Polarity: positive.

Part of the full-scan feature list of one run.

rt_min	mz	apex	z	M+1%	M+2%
4.01	684.420	5.2e5	-	-	-
4.01	542.334	4.2e5	-	-	-
4.01	682.932	4.1e5	2	110	-
4.01	684.167	3.4e5	2	99	-
4.01	541.343	2.9e5	-	-	-
4.01	542.534	2.7e5	-	-	-
4.01	551.936	2.2e5	-	-	-
4.01	683.682	2.2e5	-	-	-
4.01	674.915	2.2e5	-	-	-
4.01	541.143	2.0e5	-	-	-
4.01	684.922	1.8e5	-	-	-
4.01	547.531	1.6e5	-	-	-
4.01	904.560	1.3e5	3	138	-
4.02	558.957	4.5e5	-	-	-
4.02	560.147	3.8e5	-	-	-
4.02	550.944	3.4e5	-	-	-
4.02	552.135	3.2e5	-	-	-
4.02	559.159	3.0e5	-	-	-
4.02	550.151	2.9e5	-	-	-
4.02	685.414	2.0e5	-	-	-
4.02	546.746	1.8e5	-	-	-
4.02	670.407	1.6e5	-	-	-
4.02	678.671	1.5e5	2	97	-
4.02	546.544	1.3e5	-	-	-
4.03	694.187	6.7e5	-	-	-
4.03	559.947	5.5e5	-	-	-
4.03	695.427	5.4e5	-	-	-
4.03	559.746	4.3e5	-	-	-
4.03	693.938	4.3e5	2	113	-
4.03	560.944	3.8e5	-	-	-
4.03	695.177	3.8e5	2	97	-
4.03	696.672	3.1e5	-	-	-
4.03	558.755	2.6e5	-	-	-
4.03	556.539	2.4e5	-	-	-
4.03	694.693	2.4e5	-	-	-
4.03	561.146	2.3e5	-	-	-
4.03	556.340	2.3e5	-	-	-
4.03	696.422	2.2e5	2	84	-
4.03	561.737	1.5e5	-	-	-
4.03	695.925	1.5e5	-	-	-
4.03	691.171	1.4e5	-	-	-
4.03	689.676	1.3e5	2	123	-
4.03	545.340	1.2e5	-	-	-
4.03	919.234	1.2e5	3	154	-
4.03	705.195	6.0e5	-	-	-
4.03	706.434	5.0e5	-	-	-
4.03	568.552	4.7e5	-	-	-
4.03	569.748	3.9e5	-	-	-
4.03	704.944	3.8e5	2	124	-
4.03	567.762	3.7e5	-	-	-
4.03	568.955	3.7e5	-	-	-
4.03	706.180	3.7e5	2	98	-
4.03	569.949	2.9e5	-	-	-
4.03	565.347	2.8e5	-	-	-
4.03	574.151	2.7e5	-	-	-
4.03	700.937	2.7e5	-	-	-
4.03	564.357	2.7e5	-	-	-
4.03	567.561	2.5e5	-	-	-
4.03	705.696	2.3e5	-	-	-
4.03	565.145	2.2e5	-	-	-
4.03	692.420	1.9e5	-	-	-
4.03	934.578	1.6e5	-	-	-
4.03	564.559	1.6e5	-	-	-
4.03	700.682	1.6e5	2	109	-
4.03	569.156	1.5e5	-	-	-
4.03	706.935	1.5e5	-	-	-
4.03	554.139	1.4e5	-	-	-
4.03	933.910	1.4e5	1	60	86
4.03	702.174	1.4e5	1	42	-
4.04	716.202	6.2e5	-	-	-
4.04	577.558	5.7e5	-	-	-
4.04	577.357	4.6e5	-	-	-
4.04	576.570	4.5e5	-	-	-
4.04	577.761	4.1e5	-	-	-
4.04	717.187	4.1e5	2	93	-
4.04	715.947	3.9e5	2	122	-
4.04	576.769	3.1e5	-	-	-
4.04	576.366	2.6e5	-	-	-
4.04	573.165	2.6e5	-	-	-
4.04	716.702	2.5e5	-	-	-
4.04	707.428	2.3e5	2	84	-
4.04	566.349	2.3e5	-	-	-
4.04	573.950	2.2e5	-	-	-
4.04	577.958	1.8e5	-	-	-
4.04	574.353	1.8e5	-	-	-
4.04	717.941	1.6e5	-	-	-
4.04	713.179	1.5e5	-	-	-
4.04	573.364	1.5e5	-	-	-
4.04	703.428	1.4e5	-	-	-
4.04	572.957	1.4e5	-	-	-
4.04	948.585	1.3e5	3	160	-
4.04	566.145	1.3e5	-	-	-
4.04	559.541	1.2e5	-	-	-
4.04	717.439	5.4e5	-	-	-
4.04	578.350	2.8e5	-	-	-
4.04	718.686	2.6e5	-	-	-
4.04	711.944	2.2e5	-	-	-
4.04	728.946	1.6e5	-	-	-
4.04	562.945	1.6e5	-	-	-
4.04	591.355	1.5e5	-	-	-
4.04	711.692	1.4e5	2	118	-
4.04	724.438	1.3e5	-	-	-
4.05	586.361	5.4e5	-	-	-
4.05	727.205	5.3e5	-	-	-
4.05	586.162	4.9e5	-	-	-
4.05	728.443	4.8e5	-	-	-
4.05	585.370	4.3e5	-	-	-
4.05	728.196	3.5e5	2	98	-
4.05	582.957	3.5e5	1	57	-
4.05	726.958	3.3e5	2	137	-
4.05	587.162	3.1e5	-	-	-
4.05	722.949	2.9e5	2	73	-
4.05	585.172	2.9e5	-	-	-
4.05	581.967	2.5e5	-	-	-
4.05	582.756	2.4e5	1	46	-
4.05	575.157	2.3e5	-	-	-
4.05	727.710	2.1e5	-	-	-
4.05	583.157	2.0e5	-	-	-
4.05	729.437	1.9e5	2	105	-
4.05	718.432	1.9e5	2	91	-
4.05	714.433	1.7e5	-	-	-
4.05	575.354	1.7e5	-	-	-
4.05	571.750	1.5e5	-	-	-
4.05	588.155	1.4e5	-	-	-
4.05	963.262	1.3e5	3	152	-
4.05	586.935	1.2e5	-	-	-
4.05	722.697	1.2e5	2	124	-
4.05	738.214	5.2e5	-	-	-
4.05	739.449	4.6e5	-	-	-
4.05	594.965	4.5e5	1	56	-
4.05	594.175	4.0e5	-	-	-
4.05	595.370	3.8e5	-	-	-
4.05	739.203	3.5e5	2	90	-
4.05	591.764	3.2e5	-	-	-
4.05	594.377	3.0e5	-	-	-
4.05	591.963	2.9e5	-	-	-
4.05	737.959	2.8e5	2	144	-
4.05	593.977	2.6e5	-	-	-
4.05	591.562	2.5e5	-	-	-
4.05	738.715	2.1e5	-	-	-
4.05	590.978	2.0e5	-	-	-
4.05	588.354	2.0e5	-	-	-
4.05	977.941	1.5e5	3	150	-
4.05	739.950	1.4e5	-	-	-
4.05	577.151	1.3e5	-	-	-
4.06	595.164	5.1e5	-	-	-
4.06	603.971	5.0e5	-	-	-
4.06	602.986	3.8e5	-	-	-
4.06	600.567	3.1e5	-	-	-
4.06	603.186	2.9e5	-	-	-
4.06	599.577	2.5e5	-	-	-
4.06	740.698	2.5e5	-	-	-
4.06	592.759	2.4e5	-	-	-
4.06	604.373	2.3e5	1	53	-
4.06	733.954	1.7e5	-	-	-
4.06	734.205	1.5e5	-	-	-
4.06	750.956	1.4e5	-	-	-
4.06	749.220	4.7e5	-	-	-
4.06	750.459	3.9e5	-	-	-
4.06	603.773	3.5e5	-	-	-
4.06	604.971	3.3e5	-	-	-
4.06	611.790	3.1e5	-	-	-
4.06	604.172	3.0e5	-	-	-
4.06	750.206	3.0e5	2	102	-
4.06	748.968	2.8e5	2	125	-
4.06	600.365	2.6e5	-	-	-
4.06	612.981	2.6e5	-	-	-
4.06	605.174	2.4e5	-	-	-
4.06	604.767	2.3e5	-	-	-
4.06	744.956	2.3e5	-	-	-
4.06	751.707	2.1e5	-	-	-
4.06	600.769	2.1e5	-	-	-
4.06	749.724	2.0e5	-	-	-
4.06	611.991	2.0e5	-	-	-
4.06	751.957	1.5e5	-	-	-
4.06	746.454	1.5e5	-	-	-
4.06	745.215	1.4e5	-	-	-
4.06	994.598	1.4e5	-	-	-
4.06	992.610	1.3e5	3	171	-
4.06	746.200	1.3e5	-	-	-
4.07	761.464	4.8e5	-	-	-
4.07	612.778	3.8e5	-	-	-
4.07	760.226	3.7e5	2	48	-
4.07	761.212	3.1e5	2	99	-
4.07	612.577	2.9e5	-	-	-
4.07	601.569	2.2e5	-	-	-
4.07	608.385	2.2e5	-	-	-
4.07	609.172	2.0e5	1	62	-
4.07	613.570	1.9e5	-	-	-
4.07	609.573	1.7e5	-	-	-
4.07	605.961	1.6e5	-	-	-
4.07	611.585	1.6e5	-	-	-
4.07	601.771	1.6e5	-	-	-
4.07	761.968	1.4e5	-	-	-
4.07	598.163	1.4e5	-	-	-
4.07	503.308	1.3e5	-	-	-
4.07	772.470	3.9e5	-	-	-
4.07	771.231	3.8e5	2	47	-
4.07	621.583	3.7e5	-	-	-
4.07	771.487	3.2e5	-	-	-
4.07	621.786	3.0e5	-	-	-
4.07	613.778	2.8e5	-	-	-
4.07	772.216	2.8e5	2	96	-
4.07	620.593	2.7e5	-	-	-
4.07	759.972	2.3e5	2	149	-
4.07	620.796	2.0e5	-	-	-
4.07	617.976	2.0e5	-	-	-
4.07	609.367	1.9e5	-	-	-
4.07	610.373	1.8e5	-	-	-
4.07	622.378	1.8e5	-	-	-
4.07	617.186	1.7e5	-	-	-
4.07	768.467	1.5e5	-	-	-
4.07	610.576	1.5e5	-	-	-
4.07	617.388	1.4e5	-	-	-
4.07	755.967	1.4e5	-	-	-
4.07	621.981	1.2e5	-	-	-
4.08	771.238	3.6e5	2	50	-
4.08	630.388	3.3e5	1	64	-
4.08	621.378	2.6e5	-	-	-
4.08	618.179	2.6e5	-	-	-
4.08	630.585	2.5e5	-	-	-
4.08	629.394	2.4e5	-	-	-
4.08	622.783	2.1e5	-	-	-
4.08	770.982	2.0e5	-	-	-
4.08	625.996	2.0e5	-	-	-
4.08	619.179	2.0e5	-	-	-
4.08	629.597	2.0e5	-	-	-
4.08	762.712	1.8e5	-	-	-
4.08	766.972	1.8e5	2	130	-
4.08	623.359	1.6e5	-	-	-
4.08	618.378	1.6e5	-	-	-
4.08	629.196	1.5e5	-	-	-
4.08	626.193	1.5e5	-	-	-
4.08	773.450	1.5e5	1	36	-
4.08	606.971	1.3e5	-	-	-
4.08	516.316	1.3e5	-	-	-
4.08	758.459	1.3e5	-	-	-
4.08	782.239	3.2e5	-	-	-
4.08	783.476	3.0e5	1	49	-
4.08	782.494	2.8e5	-	-	-
4.08	626.982	2.6e5	-	-	-
4.08	630.183	2.3e5	-	-	-
4.08	639.391	2.2e5	-	-	-
4.08	631.592	1.9e5	-	-	-
4.08	627.183	1.7e5	-	-	-
4.08	781.992	1.7e5	-	-	-
4.08	784.715	1.7e5	-	-	-
4.08	626.776	1.6e5	-	-	-
4.08	623.574	1.5e5	-	-	-
4.08	615.778	1.3e5	-	-	-
4.08	619.381	1.3e5	-	-	-
4.09	793.247	3.0e5	-	-	-
4.09	794.481	3.0e5	-	-	-
4.09	794.233	2.5e5	2	87	-
4.09	639.194	2.4e5	-	-	-
4.09	793.500	2.3e5	-	-	-
4.09	635.784	2.2e5	-	-	-
4.09	638.991	2.0e5	1	66	-
4.09	635.990	1.5e5	-	-	-
4.09	643.599	1.4e5	-	-	-
4.09	792.993	1.3e5	-	-	-
4.09	795.462	1.3e5	2	76	-
4.09	793.745	1.3e5	-	-	-
4.09	624.780	1.2e5	-	-	-
4.09	635.000	1.2e5	-	-	-
4.09	804.252	2.7e5	-	-	-
4.09	804.501	2.2e5	-	-	-
4.09	647.996	2.1e5	-	-	-
4.09	644.594	1.9e5	-	-	-
4.09	788.986	1.6e5	2	62	-
4.09	635.588	1.5e5	-	-	-
4.09	636.991	1.4e5	-	-	-
4.09	644.395	1.4e5	-	-	-
4.09	803.998	1.3e5	-	-	-
4.09	644.793	1.2e5	-	-	-
4.09	804.755	1.2e5	-	-	-
4.09	520.652	1.2e5	3	65	-
4.10	805.488	3.0e5	-	-	-
4.10	815.256	2.4e5	2	54	-
4.10	805.238	2.2e5	2	99	-
4.10	648.998	1.9e5	-	-	-
4.10	653.397	1.9e5	1	64	-
4.10	815.509	1.8e5	-	-	-
4.10	656.804	1.6e5	-	-	-
4.10	656.600	1.5e5	1	65	-
4.10	652.408	1.4e5	-	-	-
4.10	806.727	1.4e5	-	-	-
4.10	812.492	1.4e5	-	-	-
4.10	816.998	1.3e5	-	-	-
4.10	535.326	1.3e5	3	90	-
4.10	816.497	2.7e5	-	-	-
4.10	547.334	2.0e5	-	-	-
4.10	538.328	1.9e5	2	44	-
4.10	816.238	1.8e5	2	121	-
4.10	649.204	1.5e5	-	-	-
4.10	810.996	1.4e5	2	141	-
4.10	645.595	1.4e5	-	-	-
4.10	817.736	1.4e5	-	-	-
4.10	665.608	1.4e5	-	-	-
4.10	658.004	1.3e5	-	-	-
4.10	642.193	1.3e5	-	-	-
4.10	817.476	1.2e5	-	-	-
4.11	827.502	2.4e5	-	-	-
4.11	826.265	2.1e5	2	63	-
4.11	827.255	1.8e5	2	113	-
4.11	826.514	1.6e5	-	-	-
4.11	662.206	1.5e5	-	-	-
4.11	666.605	1.2e5	-	-	-
4.11	674.614	1.2e5	-	-	-
4.11	555.674	1.2e5	3	62	-
4.12	679.415	2.1e5	-	-	-
4.12	837.266	2.0e5	2	56	-
4.12	838.510	1.8e5	-	-	-
4.12	838.760	1.7e5	-	-	-
4.12	671.010	1.4e5	-	-	-
4.12	675.414	1.4e5	-	-	-
4.12	663.204	1.3e5	-	-	-
4.12	674.413	1.2e5	-	-	-
4.12	839.746	1.2e5	-	-	-
4.12	849.513	2.3e5	-	-	-
4.12	855.518	1.7e5	1	67	-
4.12	848.277	1.7e5	2	57	-
4.12	848.529	1.5e5	-	-	-
4.12	672.006	1.5e5	-	-	-
4.12	550.003	1.5e5	3	85	-
4.12	849.263	1.5e5	2	103	-
4.12	679.814	1.3e5	-	-	-
4.12	683.220	1.3e5	-	-	-
4.12	570.350	1.2e5	3	75	-
4.13	177.112	2.5e5	-	-	-
4.13	560.342	2.0e5	-	-	-
4.13	860.521	1.9e5	-	-	-
4.13	564.678	1.8e5	3	70	-
4.13	859.534	1.5e5	-	-	-
4.13	859.285	1.5e5	-	-	-
4.13	860.267	1.3e5	2	116	-
4.13	287.177	1.2e5	-	-	-
4.13	309.191	1.8e5	-	-	-
4.13	697.425	1.2e5	-	-	-
4.13	572.186	1.2e5	-	-	-
4.13	585.024	1.2e5	3	62	-
4.14	221.138	3.3e5	2	17	-
4.14	265.163	2.9e5	-	-	-
4.14	582.355	2.2e5	2	50	-
4.14	871.523	1.7e5	-	-	-
4.14	882.532	1.6e5	-	-	-
4.14	871.776	1.5e5	-	-	-
4.14	870.289	1.5e5	2	56	-
4.14	870.539	1.5e5	-	-	-
4.14	881.295	1.4e5	2	62	-
4.14	882.279	1.3e5	2	113	-
4.14	881.549	1.3e5	-	-	-
4.14	243.152	2.8e5	2	25	-
4.14	648.393	1.8e5	2	63	-
4.14	199.125	1.7e5	2	22	-
4.14	670.409	1.6e5	2	68	-
4.14	899.545	1.5e5	1	59	-
4.14	579.523	1.3e5	-	-	-
4.15	591.363	2.2e5	1	43	-
4.15	893.540	1.8e5	-	-	-
4.15	893.791	1.5e5	-	-	-
4.15	892.304	1.4e5	2	64	-
4.15	579.354	1.4e5	3	113	-
4.15	594.026	1.4e5	3	96	-
4.15	599.705	1.3e5	3	62	-
4.15	903.558	1.2e5	-	-	-
4.15	892.556	1.2e5	-	-	-
4.15	133.085	2.0e5	-	-	-
4.15	915.550	1.4e5	1	56	-
4.15	904.551	1.3e5	-	-	-
4.16	736.446	1.6e5	1	48	-
4.16	914.317	1.2e5	2	57	-
4.16	608.706	1.5e5	3	86	-
4.16	926.561	1.5e5	-	-	-
4.16	925.321	1.3e5	2	65	-
4.17	937.571	1.4e5	-	-	-
4.17	626.381	2.1e5	-	-	-
4.18	635.387	2.2e5	1	43	-
4.20	682.420	1.3e5	3	71	-
4.29	435.167	1.3e5	1	20	52
4.51	214.920	8.8e5	-	-	-
4.51	84.960	7.0e5	-	-	-
4.51	344.879	1.7e5	-	-	-
4.80	369.106	1.3e6	1	12	1
4.80	385.079	1.4e5	1	14	7
4.83	355.263	1.4e6	1	21	2
4.83	373.273	4.2e5	1	20	2
4.83	431.278	1.6e5	1	21	-
4.90	274.276	3.6e5	1	14	1
4.91	414.302	2.9e5	1	22	3
4.97	616.177	1.4e5	1	31	6
5.01	84.960	7.8e5	-	-	-
5.11	491.229	1.7e5	1	22	50
5.11	215.158	1.4e5	-	-	-
5.12	242.285	1.8e5	1	13	-
5.45	459.245	8.5e5	1	18	2
5.45	475.221	1.7e5	1	18	7
5.51	84.960	7.2e5	-	-	-
5.54	357.279	3.1e5	1	19	2
5.62	337.105	1.6e5	1	15	2
